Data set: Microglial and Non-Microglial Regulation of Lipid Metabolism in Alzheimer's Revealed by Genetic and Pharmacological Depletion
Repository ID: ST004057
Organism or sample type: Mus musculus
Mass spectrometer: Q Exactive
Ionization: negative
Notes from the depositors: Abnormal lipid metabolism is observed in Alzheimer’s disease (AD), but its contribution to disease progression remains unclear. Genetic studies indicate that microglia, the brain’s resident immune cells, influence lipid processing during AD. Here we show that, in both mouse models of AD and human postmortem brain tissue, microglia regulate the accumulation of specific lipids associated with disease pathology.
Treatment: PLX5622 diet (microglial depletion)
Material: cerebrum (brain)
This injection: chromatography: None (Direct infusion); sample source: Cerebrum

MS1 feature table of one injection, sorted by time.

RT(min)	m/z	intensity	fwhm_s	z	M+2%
1.62	977.784	1.4e4	7	-	-
1.62	782.532	1.2e4	5	-	-
1.63	843.592	2.1e4	43	-	-
1.63	752.006	1.8e4	4	-	-
1.63	717.524	1.4e4	7	-	-
1.63	605.369	1.1e4	5	-	-
1.64	709.941	1.8e4	4	-	-
1.64	834.946	1.6e4	3	-	-
1.64	802.956	1.6e4	7	-	-
1.64	552.271	1.6e4	3	-	-
1.64	621.170	1.4e4	5	-	-
1.64	553.278	1.3e4	7	-	-
1.64	624.298	1.1e4	5	-	-
1.65	801.402	2.2e4	19	-	-
1.65	575.945	1.5e4	6	-	-
1.65	856.928	1.4e4	3	-	-
1.65	781.516	1.3e4	14	-	-
1.65	557.333	1.1e4	6	-	-
1.65	682.443	1.1e4	8	-	-
1.66	944.540	1.8e4	8	-	-
1.66	646.360	1.3e4	5	-	-
1.67	711.977	2.1e4	18	-	-
1.67	958.789	2.1e4	7	-	-
1.67	567.123	2.0e4	23	-	-
1.67	856.568	1.9e4	16	-	-
1.67	596.469	1.8e4	8	-	-
1.67	581.512	1.7e4	8	-	-
1.67	779.576	1.7e4	14	-	-
1.67	837.581	1.6e4	12	-	-
1.67	765.431	1.5e4	5	-	-
1.67	880.568	1.4e4	17	-	-
1.67	722.338	1.3e4	6	-	-
1.67	817.500	1.9e4	17	-	-
1.67	747.494	1.8e4	3	-	-
1.67	759.937	1.4e4	5	-	-
1.68	892.642	1.7e4	16	-	-
1.68	680.361	1.7e4	31	-	-
1.68	746.970	1.4e4	7	-	-
1.68	570.339	1.3e4	14	-	-
1.68	770.528	1.3e4	4	-	-
